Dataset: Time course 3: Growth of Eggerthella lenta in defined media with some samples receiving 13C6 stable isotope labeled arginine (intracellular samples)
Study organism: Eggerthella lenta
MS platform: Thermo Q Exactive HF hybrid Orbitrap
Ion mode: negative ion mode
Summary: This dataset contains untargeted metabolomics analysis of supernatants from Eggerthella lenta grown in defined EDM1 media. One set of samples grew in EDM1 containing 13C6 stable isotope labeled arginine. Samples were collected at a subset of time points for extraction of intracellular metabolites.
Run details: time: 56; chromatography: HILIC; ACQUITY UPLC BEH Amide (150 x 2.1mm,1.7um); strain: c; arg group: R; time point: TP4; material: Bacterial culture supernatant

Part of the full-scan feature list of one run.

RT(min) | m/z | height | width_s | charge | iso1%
1.90 | 98.949 | 5.6e4 | 39 | - | -
1.90 | 84.009 | 1.7e4 | 21 | - | -
1.90 | 192.900 | 1.0e4 | 10 | - | -
1.91 | 90.987 | 5.1e4 | 20 | - | -
1.91 | 258.171 | 1.7e4 | 6 | - | -
1.91 | 239.852 | 1.0e4 | 4 | - | -
1.92 | 211.028 | 5.1e4 | 10 | - | -
1.92 | 403.832 | 1.9e4 | 31 | - | -
1.92 | 321.904 | 1.7e4 | 12 | - | -
1.92 | 469.782 | 1.0e4 | 23 | - | -
1.92 | 378.811 | 1.0e4 | 4 | - | -
1.94 | 185.028 | 2.5e4 | 9 | - | -
1.94 | 100.953 | 2.3e4 | 12 | - | -
1.94 | 248.887 | 1.1e4 | 10 | - | -
1.95 | 143.865 | 5.7e4 | 37 | - | -
1.95 | 315.834 | 5.1e4 | 36 | - | -
1.95 | 164.836 | 3.8e4 | 37 | - | -
1.95 | 182.897 | 2.8e4 | 38 | - | -
1.95 | 231.868 | 2.3e4 | 11 | - | -
1.95 | 217.108 | 2.2e4 | 5 | - | -
1.95 | 357.827 | 1.5e4 | 22 | - | -
1.95 | 270.943 | 1.4e4 | 36 | - | -
1.95 | 102.933 | 1.4e4 | 23 | - | -
1.95 | 220.873 | 1.3e4 | 7 | - | -
1.95 | 112.981 | 1.3e4 | 11 | - | -
1.95 | 192.911 | 1.2e4 | 27 | - | -
1.95 | 356.172 | 1.2e4 | 6 | - | -
1.95 | 333.839 | 1.1e4 | 15 | - | -
1.95 | 264.889 | 1.1e4 | 22 | - | -
1.95 | 352.854 | 1.1e4 | 5 | - | -
1.95 | 279.857 | 1.0e4 | 5 | - | -
1.96 | 386.842 | 7.1e4 | 38 | - | -
1.96 | 123.902 | 3.0e4 | 37 | - | -
1.96 | 124.955 | 2.1e4 | 6 | - | -
1.96 | 187.061 | 2.1e4 | 6 | - | -
1.96 | 100.946 | 1.8e4 | 21 | - | -
1.96 | 165.001 | 1.3e4 | 14 | - | -
1.96 | 189.889 | 1.2e4 | 9 | - | -
1.96 | 118.005 | 1.2e4 | 8 | - | -
1.96 | 156.030 | 1.1e4 | 9 | - | -
1.96 | 372.808 | 1.1e4 | 6 | - | -
1.96 | 119.025 | 9.9e3 | 7 | - | -
1.97 | 231.996 | 2.6e4 | 34 | - | -
1.97 | 271.166 | 2.1e4 | 7 | - | -
1.97 | 169.018 | 1.5e4 | 7 | - | -
1.97 | 145.070 | 1.2e4 | 40 | - | -
1.97 | 117.022 | 1.1e4 | 3 | - | -
1.97 | 132.865 | 1.0e4 | 12 | - | -
1.97 | 136.040 | 1.0e4 | 6 | - | -
1.97 | 175.981 | 9.9e3 | 5 | - | -
1.97 | 390.838 | 9.9e3 | 4 | - | -
1.98 | 103.920 | 4.9e4 | 37 | - | -
1.98 | 190.882 | 2.7e4 | 7 | - | -
1.98 | 214.109 | 2.2e4 | 4 | - | -
1.98 | 212.021 | 2.0e4 | 8 | - | -
1.98 | 190.859 | 1.4e4 | 34 | - | -
1.98 | 65.015 | 1.3e4 | 23 | - | -
2.00 | 196.853 | 9.9e3 | 14 | - | -
2.01 | 214.824 | 4.2e4 | 11 | - | -
2.01 | 188.895 | 3.0e4 | 14 | - | -
2.01 | 263.920 | 2.0e4 | 18 | - | -
2.01 | 297.870 | 1.7e4 | 8 | - | -
2.01 | 185.093 | 1.6e4 | 16 | - | -
2.01 | 200.093 | 1.2e4 | 15 | - | -
2.01 | 352.881 | 1.1e4 | 9 | - | -
2.02 | 104.928 | 2.6e4 | 12 | - | -
2.02 | 234.761 | 1.2e4 | 5 | - | -
2.03 | 61.997 | 1.2e5 | 4 | - | -
2.03 | 163.914 | 2.3e4 | 14 | - | -
2.03 | 112.964 | 1.6e4 | 4 | - | -
2.03 | 115.923 | 1.1e4 | 3 | - | -
2.05 | 186.898 | 1.0e5 | 18 | - | -
2.05 | 61.990 | 5.2e4 | 7 | - | -
2.05 | 61.990 | 4.6e4 | 4 | - | -
2.05 | 62.985 | 3.0e4 | 9 | - | -
2.05 | 183.898 | 2.8e4 | 13 | - | -
2.05 | 217.878 | 2.8e4 | 13 | - | -
2.05 | 382.840 | 2.6e4 | 8 | - | -
2.05 | 246.928 | 2.4e4 | 19 | - | -
2.05 | 247.899 | 2.3e4 | 8 | - | -
2.05 | 202.109 | 2.2e4 | 3 | - | -
2.05 | 146.907 | 2.0e4 | 15 | - | -
2.05 | 165.909 | 1.8e4 | 9 | - | -
2.05 | 260.897 | 1.8e4 | 5 | - | -
2.06 | 282.841 | 1.0e5 | 11 | - | -
2.06 | 249.849 | 8.8e4 | 8 | - | -
2.06 | 224.827 | 6.7e4 | 10 | - | -
2.06 | 180.919 | 6.1e4 | 13 | - | -
2.06 | 324.846 | 4.8e4 | 10 | - | -
2.06 | 311.857 | 4.7e4 | 8 | - | -
2.06 | 223.872 | 4.6e4 | 9 | - | -
2.06 | 316.909 | 4.3e4 | 12 | - | -
2.06 | 124.891 | 3.8e4 | 12 | - | -
2.06 | 209.919 | 3.8e4 | 14 | - | -
2.06 | 246.864 | 3.5e4 | 13 | - | -
2.06 | 166.892 | 3.2e4 | 11 | - | -
2.06 | 288.912 | 2.9e4 | 6 | - | -
2.06 | 372.840 | 2.7e4 | 9 | - | -
2.06 | 294.897 | 2.6e4 | 14 | - | -
2.06 | 233.879 | 2.1e4 | 5 | - | -
2.06 | 245.966 | 2.0e4 | 6 | - | -
2.06 | 226.824 | 2.0e4 | 10 | - | -
2.06 | 206.922 | 2.0e4 | 12 | - | -
2.06 | 232.764 | 1.9e4 | 11 | - | -
2.06 | 296.892 | 1.7e4 | 9 | - | -
2.06 | 250.920 | 1.6e4 | 18 | - | -
2.06 | 211.915 | 1.6e4 | 9 | - | -
2.06 | 342.853 | 1.5e4 | 53 | - | -
2.06 | 343.837 | 1.5e4 | 9 | - | -
2.06 | 501.783 | 1.5e4 | 9 | - | -
2.06 | 153.869 | 1.5e4 | 5 | - | -
2.06 | 294.867 | 1.3e4 | 5 | - | -
2.06 | 89.926 | 1.2e4 | 53 | - | -
2.07 | 248.894 | 9.2e4 | 6 | - | -
2.07 | 366.858 | 8.2e4 | 56 | - | -
2.07 | 341.836 | 7.4e4 | 8 | - | -
2.07 | 259.878 | 6.9e4 | 8 | - | -
2.07 | 213.884 | 5.7e4 | 19 | - | -
2.07 | 204.932 | 4.3e4 | 18 | - | -
2.07 | 250.892 | 3.7e4 | 6 | - | -
2.07 | 222.914 | 3.6e4 | 10 | - | -
2.07 | 292.870 | 3.1e4 | 22 | - | -
2.07 | 261.875 | 3.0e4 | 4 | - | -
2.07 | 194.906 | 2.9e4 | 11 | - | -
2.07 | 379.866 | 2.7e4 | 9 | - | -
2.07 | 212.132 | 2.5e4 | 34 | - | -
2.07 | 237.886 | 2.3e4 | 10 | - | -
2.07 | 355.850 | 2.2e4 | 22 | - | -
2.07 | 333.900 | 1.8e4 | 8 | - | -
2.07 | 286.835 | 1.5e4 | 10 | - | -
2.07 | 225.870 | 1.5e4 | 8 | - | -
2.07 | 157.872 | 1.3e4 | 26 | - | -
2.07 | 60.226 | 1.1e4 | 4 | - | -
2.08 | 60.476 | 1.3e5 | 7 | - | -
2.08 | 149.913 | 1.3e5 | 7 | - | -
2.08 | 252.916 | 1.2e5 | 9 | - | -
2.08 | 170.884 | 1.2e5 | 12 | - | -
2.08 | 122.894 | 1.1e5 | 16 | - | -
2.08 | 276.868 | 9.5e4 | 5 | - | -
2.08 | 269.907 | 9.5e4 | 6 | - | -
2.08 | 284.838 | 6.9e4 | 13 | - | -
2.08 | 383.848 | 6.8e4 | 8 | - | -
2.08 | 273.884 | 6.0e4 | 7 | - | -
2.08 | 265.912 | 5.8e4 | 6 | - | -
2.08 | 249.922 | 5.7e4 | 13 | - | -
2.08 | 63.993 | 5.2e4 | 8 | - | -
2.08 | 60.975 | 4.0e4 | 7 | - | -
2.08 | 182.919 | 4.0e4 | 13 | - | -
2.08 | 186.906 | 3.7e4 | 14 | - | -
2.08 | 365.850 | 3.6e4 | 15 | - | -
2.08 | 231.943 | 3.2e4 | 8 | - | -
2.08 | 178.916 | 2.7e4 | 11 | - | -
2.08 | 385.848 | 2.7e4 | 10 | - | -
2.08 | 303.887 | 2.7e4 | 4 | - | -
2.08 | 124.984 | 2.3e4 | 7 | - | -
2.08 | 355.821 | 2.2e4 | 12 | - | -
2.08 | 136.892 | 2.2e4 | 9 | - | -
2.08 | 244.885 | 2.2e4 | 11 | - | -
2.08 | 278.865 | 2.1e4 | 6 | - | -
2.08 | 185.896 | 2.0e4 | 16 | - | -
2.08 | 369.872 | 1.9e4 | 9 | - | -
2.08 | 307.845 | 1.7e4 | 17 | - | -
2.08 | 161.046 | 1.6e4 | 24 | - | -
2.08 | 373.808 | 1.3e4 | 4 | - | -
2.08 | 218.882 | 1.3e4 | 8 | - | -
2.08 | 135.919 | 1.3e4 | 7 | - | -
2.08 | 277.185 | 1.3e4 | 6 | - | -
2.08 | 116.931 | 1.0e4 | 7 | - | -
2.09 | 226.909 | 1.2e5 | 16 | - | -
2.09 | 102.020 | 1.0e5 | 60 | - | -
2.09 | 193.911 | 9.4e4 | 7 | - | -
2.09 | 286.897 | 7.0e4 | 6 | - | -
2.09 | 221.875 | 7.0e4 | 9 | - | -
2.09 | 134.895 | 6.5e4 | 8 | - | -
2.09 | 370.839 | 5.5e4 | 10 | - | -
2.09 | 319.889 | 5.5e4 | 7 | - | -
2.09 | 232.859 | 5.4e4 | 9 | - | -
2.09 | 222.830 | 5.3e4 | 11 | - | -
2.09 | 251.846 | 5.1e4 | 7 | - | -
2.09 | 249.892 | 4.9e4 | 8 | - | -
2.09 | 129.936 | 3.8e4 | 19 | - | -
2.09 | 315.931 | 3.2e4 | 6 | - | -
2.09 | 60.976 | 3.2e4 | 8 | - | -
2.09 | 180.034 | 2.6e4 | 5 | - | -
2.09 | 229.901 | 1.7e4 | 12 | - | -
2.09 | 61.474 | 1.6e4 | 7 | - | -
2.09 | 201.906 | 1.6e4 | 9 | - | -
2.09 | 61.475 | 1.6e4 | 6 | - | -
2.09 | 162.940 | 1.4e4 | 5 | - | -
2.09 | 387.843 | 1.4e4 | 21 | - | -
2.09 | 295.832 | 1.4e4 | 9 | - | -
2.09 | 207.051 | 1.4e4 | 15 | - | -
2.09 | 245.823 | 1.3e4 | 4 | - | -
2.09 | 334.884 | 1.2e4 | 4 | - | -
2.11 | 241.965 | 1.2e5 | 6 | - | -
2.11 | 215.881 | 8.0e4 | 15 | - | -
2.11 | 92.007 | 7.8e4 | 174 | - | -
2.11 | 242.887 | 5.7e4 | 9 | - | -
2.11 | 228.905 | 5.0e4 | 12 | - | -
2.11 | 216.883 | 4.2e4 | 9 | - | -
